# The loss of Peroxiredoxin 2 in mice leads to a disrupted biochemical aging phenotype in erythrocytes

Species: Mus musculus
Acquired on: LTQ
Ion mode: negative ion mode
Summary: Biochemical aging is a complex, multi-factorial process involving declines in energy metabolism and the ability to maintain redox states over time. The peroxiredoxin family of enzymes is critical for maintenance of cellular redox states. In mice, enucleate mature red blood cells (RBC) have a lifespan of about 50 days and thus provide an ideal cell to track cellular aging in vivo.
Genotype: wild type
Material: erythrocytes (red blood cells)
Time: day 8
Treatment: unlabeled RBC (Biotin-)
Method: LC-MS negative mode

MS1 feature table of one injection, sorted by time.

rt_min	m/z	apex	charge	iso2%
4.95	388.9	2.1e3	-	-
4.95	338.2	1.9e3	-	-
4.95	445.9	1.9e3	-	-
4.95	800.1	1.9e3	-	-
4.95	537.2	1.4e3	-	-
4.95	462.4	1.4e3	-	-
4.95	668.2	1.4e3	-	-
4.95	477.4	1.2e3	-	-
4.95	464.9	1.2e3	-	-
4.96	162.2	3.5e3	-	-
4.96	605.9	3.1e3	-	-
4.96	417.2	2.2e3	-	-
4.96	427.0	1.8e3	-	-
4.96	429.1	1.2e3	-	-
4.97	311.2	9.9e3	-	-
4.97	403.3	2.6e3	-	-
4.97	422.8	1.3e3	-	-
4.97	358.1	1.3e3	-	-
4.97	405.1	1.2e3	-	-
4.97	555.9	6.5e3	-	-
4.97	208.2	2.3e3	-	-
4.97	539.5	1.2e3	-	-
4.97	558.2	1.2e3	-	-
4.97	565.0	1.1e3	-	-
4.98	480.1	2.5e3	-	-
4.98	302.4	1.4e3	-	-
4.98	366.4	1.2e3	-	-
4.99	456.3	4.6e3	1	-
4.99	204.1	2.1e3	-	-
4.99	386.9	2.1e3	-	-
4.99	501.6	1.7e3	-	-
4.99	419.2	1.5e3	-	-
4.99	290.2	1.5e3	-	-
4.99	280.5	3.2e3	-	-
4.99	356.4	2.6e3	-	-
4.99	396.1	1.8e3	-	-
4.99	843.3	1.6e3	-	-
4.99	667.3	1.4e3	-	-
4.99	666.2	1.4e3	-	-
4.99	779.6	1.3e3	-	-
4.99	369.1	1.3e3	-	-
4.99	478.3	1.1e3	-	-
5.00	250.3	1.0e4	-	-
5.00	484.5	1.3e3	-	-
5.00	795.3	1.3e3	-	-
5.01	653.1	4.7e3	1	-
5.01	373.3	2.8e3	-	-
5.01	631.1	2.4e3	-	-
5.01	526.2	1.5e3	-	-
5.01	304.5	1.4e3	-	-
5.01	308.4	1.4e3	-	-
5.01	695.2	1.3e3	-	-
5.02	327.1	8.1e3	-	-
5.02	449.2	3.6e3	-	-
5.02	226.3	3.5e3	-	-
5.02	748.5	1.2e3	-	-
5.03	266.4	9.2e3	-	-
5.03	321.0	2.5e3	-	-
5.03	397.2	2.0e3	-	-
5.03	480.2	1.7e3	-	-
5.03	870.0	1.6e3	-	-
5.03	415.1	1.5e3	-	-
5.03	322.6	1.3e3	-	-
5.03	822.3	1.7e3	-	-
5.03	336.2	1.5e3	-	-
5.03	427.1	1.4e3	-	-
5.03	574.4	1.3e3	1	-
5.04	569.9	1.4e3	-	-
5.04	506.4	1.4e3	-	-
5.04	443.1	1.3e3	-	-
5.05	869.3	2.0e3	-	-
5.05	396.3	1.8e3	-	-
5.05	335.2	1.8e3	-	-
5.05	248.3	1.8e3	-	-
5.05	326.3	1.8e3	-	-
5.05	497.0	1.5e3	-	-
5.05	508.6	1.2e3	-	-
5.05	760.4	1.1e3	-	-
5.05	701.4	1.1e3	-	-
5.05	257.2	1.4e4	1	-
5.05	648.1	3.6e3	-	-
5.05	845.1	2.5e3	-	-
5.05	490.6	2.5e3	-	-
5.05	356.8	2.5e3	-	-
5.05	418.7	2.2e3	-	-
5.05	335.5	1.6e3	-	-
5.05	371.5	1.6e3	-	-
5.05	557.8	1.5e3	-	-
5.05	110.3	1.3e3	-	-
5.05	431.2	1.2e3	-	-
5.06	298.3	6.8e3	-	-
5.06	403.0	3.5e3	-	-
5.06	359.0	3.4e3	-	-
5.06	276.1	1.6e3	-	-
5.06	262.3	1.6e3	-	-
5.07	447.2	1.3e4	1	-
5.07	210.1	3.7e3	-	-
5.07	429.3	1.4e3	-	-
5.07	375.5	1.3e3	-	-
5.08	239.1	5.4e3	-	-
